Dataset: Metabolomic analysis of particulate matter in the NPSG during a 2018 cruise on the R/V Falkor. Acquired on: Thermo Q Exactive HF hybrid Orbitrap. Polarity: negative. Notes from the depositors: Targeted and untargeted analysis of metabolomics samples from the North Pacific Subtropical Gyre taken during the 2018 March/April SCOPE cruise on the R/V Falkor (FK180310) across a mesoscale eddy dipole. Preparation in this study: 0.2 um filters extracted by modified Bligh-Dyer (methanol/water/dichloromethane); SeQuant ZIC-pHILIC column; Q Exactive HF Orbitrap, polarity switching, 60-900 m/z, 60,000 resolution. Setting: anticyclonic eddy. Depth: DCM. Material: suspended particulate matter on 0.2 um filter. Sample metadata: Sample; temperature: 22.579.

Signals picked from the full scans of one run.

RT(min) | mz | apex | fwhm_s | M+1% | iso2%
20.29 | 61.027 | 2.9e5 | 21 | - | -
20.29 | 85.028 | 1.4e5 | 7 | - | -
20.31 | 142.962 | 2.2e5 | 20 | - | -
20.31 | 227.325 | 2.0e5 | 33 | - | -
20.31 | 98.035 | 1.1e5 | 33 | - | -
20.31 | 484.838 | 1.1e5 | 6 | - | -
20.33 | 94.913 | 1.5e5 | 14 | - | -
20.33 | 590.803 | 1.1e5 | 12 | - | -
20.34 | 364.873 | 1.4e5 | 7 | - | -
20.34 | 89.023 | 1.1e5 | 18 | - | -
20.34 | 104.024 | 1.1e5 | 11 | - | -
20.36 | 113.034 | 2.2e5 | 29 | - | -
20.36 | 134.071 | 2.0e5 | 7 | - | -
20.36 | 100.039 | 1.8e5 | 19 | - | -
20.36 | 84.008 | 1.8e5 | 35 | - | -
20.36 | 654.784 | 1.3e5 | 6 | - | -
20.39 | 101.023 | 1.5e5 | 59 | - | -
20.39 | 133.059 | 1.5e5 | 6 | - | -
20.39 | 204.913 | 1.4e5 | 8 | - | -
20.39 | 157.015 | 1.3e5 | 22 | - | -
20.40 | 181.958 | 2.9e5 | 39 | - | -
20.42 | 182.955 | 3.0e5 | 33 | - | -
20.42 | 141.965 | 1.7e5 | 46 | - | -
20.42 | 215.093 | 1.2e5 | 35 | - | -
20.43 | 196.935 | 2.3e5 | 18 | - | -
20.45 | 90.009 | 3.1e5 | 6 | - | -
20.45 | 247.931 | 2.8e5 | 22 | - | -
20.45 | 164.046 | 2.6e5 | 13 | - | -
20.45 | 116.024 | 2.5e5 | 10 | - | -
20.45 | 288.920 | 1.5e5 | 9 | - | -
20.45 | 89.013 | 1.5e5 | 15 | - | -
20.45 | 184.062 | 1.5e5 | 26 | - | -
20.45 | 227.323 | 1.4e5 | 13 | - | -
20.45 | 161.082 | 1.4e5 | 49 | - | -
20.45 | 178.061 | 1.4e5 | 52 | - | -
20.45 | 201.077 | 1.3e5 | 6 | - | -
20.45 | 159.030 | 9.6e4 | 5 | - | -
20.46 | 206.937 | 1.4e5 | 18 | - | -
20.46 | 140.933 | 1.4e5 | 4 | - | -
20.48 | 119.024 | 2.3e5 | 39 | - | -
20.48 | 150.030 | 2.3e5 | 5 | - | -
20.48 | 96.008 | 1.9e5 | 14 | - | -
20.48 | 138.030 | 1.9e5 | 36 | - | -
20.48 | 96.056 | 1.7e5 | 34 | - | -
20.48 | 60.979 | 1.6e5 | 18 | - | -
20.48 | 76.958 | 9.1e4 | 6 | - | -
20.49 | 127.050 | 1.3e5 | 38 | - | -
20.51 | 244.906 | 1.9e5 | 14 | - | -
20.51 | 314.918 | 1.4e5 | 9 | - | -
20.52 | 248.927 | 3.5e5 | 18 | - | -
20.52 | 310.878 | 1.4e5 | 10 | - | -
20.52 | 151.050 | 1.2e5 | 7 | - | -
20.55 | 354.892 | 1.4e5 | 14 | - | -
20.57 | 61.010 | 2.1e5 | 35 | - | -
20.57 | 140.933 | 1.3e5 | 11 | - | -
20.61 | 227.327 | 2.5e5 | 28 | - | -
20.61 | 516.333 | 2.1e5 | 14 | 79 | -
20.61 | 443.354 | 1.5e5 | 11 | - | -
20.63 | 146.071 | 1.8e5 | 9 | - | -
20.63 | 165.077 | 1.7e5 | 24 | - | -
20.63 | 350.870 | 1.3e5 | 8 | - | -
20.64 | 152.046 | 1.6e5 | 5 | - | -
20.66 | 378.874 | 4.9e5 | 31 | - | -
20.66 | 394.851 | 4.1e5 | 45 | - | -
20.66 | 60.957 | 3.7e5 | 42 | - | -
20.66 | 60.974 | 1.6e5 | 6 | - | -
20.67 | 434.844 | 2.9e5 | 46 | - | -
20.67 | 419.868 | 2.1e5 | 25 | - | -
20.67 | 284.408 | 1.9e5 | 12 | - | -
20.69 | 258.909 | 2.1e5 | 21 | - | -
20.69 | 61.009 | 1.8e5 | 13 | - | -
20.70 | 143.107 | 1.4e5 | 6 | - | -
20.70 | 99.044 | 1.3e5 | 9 | - | -
20.72 | 61.017 | 5.3e5 | 6 | - | -
20.72 | 123.970 | 4.6e5 | 35 | - | -
20.72 | 311.892 | 4.6e5 | 14 | - | -
20.72 | 458.859 | 3.5e5 | 33 | - | -
20.72 | 463.849 | 2.8e5 | 9 | - | -
20.73 | 180.925 | 4.5e5 | 37 | - | -
20.73 | 246.898 | 4.5e5 | 34 | - | -
20.73 | 390.372 | 4.2e5 | 12 | - | -
20.73 | 61.027 | 3.3e5 | 61 | - | -
20.75 | 60.974 | 1.7e5 | 7 | - | -
20.76 | 353.896 | 2.5e5 | 22 | - | -
20.76 | 182.923 | 2.2e5 | 37 | - | -
20.76 | 288.887 | 1.9e5 | 33 | - | -
20.79 | 111.019 | 6.0e5 | 6 | - | -
20.79 | 123.055 | 5.6e5 | 5 | - | -
20.79 | 97.040 | 5.4e5 | 7 | - | -
20.79 | 121.040 | 5.0e5 | 10 | - | -
20.79 | 133.051 | 4.9e5 | 17 | - | -
20.79 | 99.019 | 4.9e5 | 10 | - | -
20.79 | 69.008 | 4.5e5 | 6 | - | -
20.79 | 138.066 | 4.4e5 | 10 | - | -
20.79 | 137.035 | 4.4e5 | 10 | - | -
20.79 | 390.870 | 4.1e5 | 11 | - | -
20.79 | 149.046 | 3.9e5 | 21 | - | -
20.79 | 75.008 | 3.4e5 | 5 | - | -
20.79 | 140.046 | 3.4e5 | 6 | - | -
20.79 | 152.046 | 3.3e5 | 21 | - | -
20.79 | 166.061 | 2.9e5 | 5 | - | -
20.79 | 94.029 | 2.7e5 | 6 | - | -
20.79 | 84.008 | 2.7e5 | 6 | - | -
20.79 | 161.046 | 2.5e5 | 6 | - | -
20.79 | 135.055 | 2.4e5 | 21 | - | -
20.79 | 177.946 | 2.1e5 | 24 | - | -
20.79 | 146.035 | 2.0e5 | 5 | - | -
20.79 | 108.056 | 2.0e5 | 7 | - | -
20.79 | 100.039 | 1.4e5 | 13 | - | -
20.81 | 129.055 | 2.1e5 | 18 | - | -
20.81 | 335.398 | 2.0e5 | 10 | - | -
20.81 | 190.073 | 1.8e5 | 5 | - | -
20.81 | 134.972 | 1.5e5 | 7 | - | -
20.82 | 286.891 | 3.4e5 | 63 | - | -
20.82 | 337.889 | 3.0e5 | 25 | - | -
20.84 | 291.896 | 5.9e5 | 43 | - | -
20.84 | 352.862 | 3.7e5 | 34 | - | -
20.84 | 164.046 | 2.7e5 | 12 | - | -
20.84 | 123.019 | 2.4e5 | 12 | - | -
20.87 | 61.027 | 2.6e5 | 9 | - | -
20.87 | 855.724 | 2.6e5 | 7 | - | -
20.87 | 705.799 | 1.9e5 | 10 | - | -
20.87 | 101.060 | 9.9e4 | 5 | - | -
20.88 | 450.842 | 5.3e5 | 28 | - | -
20.88 | 313.903 | 1.3e5 | 11 | - | -
20.90 | 357.386 | 4.9e5 | 15 | - | -
20.91 | 344.878 | 5.2e5 | 58 | - | -
20.91 | 463.351 | 4.7e5 | 6 | 58 | -
20.91 | 74.961 | 2.4e5 | 55 | - | -
20.93 | 568.834 | 4.1e5 | 18 | - | -
20.93 | 443.354 | 2.8e5 | 27 | 78 | -
20.93 | 392.855 | 2.8e5 | 20 | - | -
20.93 | 500.816 | 2.6e5 | 9 | - | -
20.94 | 304.404 | 2.9e5 | 13 | - | -
20.94 | 241.922 | 2.0e5 | 5 | - | -
20.94 | 100.039 | 1.9e5 | 6 | - | -
20.94 | 699.774 | 1.9e5 | 5 | - | -
20.96 | 185.975 | 2.6e5 | 51 | - | -
20.96 | 157.122 | 2.3e5 | 12 | - | -
20.96 | 419.867 | 2.1e5 | 8 | - | -
20.96 | 369.386 | 2.0e5 | 11 | - | -
20.96 | 220.918 | 1.7e5 | 24 | - | -
20.97 | 119.024 | 4.3e5 | 7 | - | -
20.97 | 337.390 | 4.1e5 | 47 | - | -
20.97 | 410.368 | 4.0e5 | 38 | - | -
20.97 | 161.046 | 3.9e5 | 5 | - | -
20.97 | 227.324 | 3.7e5 | 4 | - | -
20.97 | 114.018 | 2.8e5 | 37 | - | -
20.97 | 144.056 | 2.8e5 | 5 | - | -
20.97 | 146.071 | 2.7e5 | 5 | - | -
20.97 | 173.046 | 2.6e5 | 14 | - | -
20.97 | 661.451 | 2.4e5 | 6 | - | -
20.97 | 239.930 | 2.3e5 | 19 | - | -
20.97 | 133.040 | 2.1e5 | 6 | - | -
20.97 | 576.803 | 2.1e5 | 13 | - | -
20.97 | 610.823 | 2.1e5 | 4 | - | -
20.97 | 127.050 | 1.9e5 | 7 | - | -
20.97 | 767.749 | 1.8e5 | 8 | - | -
20.97 | 76.987 | 1.6e5 | 6 | - | -
20.99 | 159.067 | 4.2e5 | 17 | - | -
20.99 | 410.867 | 3.5e5 | 29 | - | -
20.99 | 60.974 | 2.3e5 | 11 | - | -
20.99 | 73.028 | 2.2e5 | 9 | - | -
20.99 | 186.971 | 1.3e5 | 11 | - | -
21.00 | 417.856 | 5.8e5 | 20 | - | -
21.00 | 175.062 | 5.1e5 | 16 | - | -
21.00 | 160.051 | 3.5e5 | 17 | - | -
21.00 | 189.078 | 3.5e5 | 16 | - | -
21.00 | 187.062 | 3.3e5 | 20 | - | -
21.00 | 780.760 | 3.2e5 | 4 | - | -
21.00 | 146.035 | 3.0e5 | 6 | - | -
21.00 | 727.761 | 2.7e5 | 18 | - | -
21.00 | 164.046 | 2.7e5 | 5 | - | -
21.00 | 96.008 | 2.4e5 | 9 | - | -
21.00 | 116.024 | 2.0e5 | 5 | - | -
21.02 | 549.818 | 2.9e5 | 25 | - | -
21.02 | 237.932 | 2.2e5 | 20 | - | -
21.03 | 376.882 | 2.9e5 | 41 | - | -
21.03 | 185.971 | 2.9e5 | 43 | - | -
21.03 | 284.407 | 2.9e5 | 6 | - | -
21.03 | 61.036 | 2.8e5 | 54 | - | -
21.03 | 760.087 | 2.1e5 | 11 | - | -
21.03 | 719.429 | 2.1e5 | 8 | - | -
21.04 | 516.832 | 2.9e5 | 32 | - | -
21.04 | 273.925 | 2.2e5 | 24 | - | -
21.04 | 314.918 | 2.0e5 | 13 | - | -
21.04 | 101.034 | 1.9e5 | 4 | - | -
21.06 | 177.946 | 3.1e5 | 30 | - | -
21.06 | 114.935 | 2.6e5 | 57 | - | -
21.06 | 602.803 | 2.6e5 | 28 | - | -
21.06 | 82.974 | 2.4e5 | 35 | - | -
21.06 | 315.902 | 1.7e5 | 12 | - | -
21.07 | 761.252 | 3.5e5 | 23 | - | -
21.07 | 569.315 | 2.7e5 | 27 | 91 | -
21.07 | 207.953 | 2.6e5 | 19 | - | -
21.07 | 261.918 | 2.3e5 | 7 | - | -
21.07 | 145.979 | 1.4e5 | 8 | - | -
21.09 | 470.838 | 2.9e5 | 16 | - | -
21.09 | 768.084 | 2.2e5 | 6 | - | -
21.09 | 354.892 | 2.1e5 | 15 | - | -
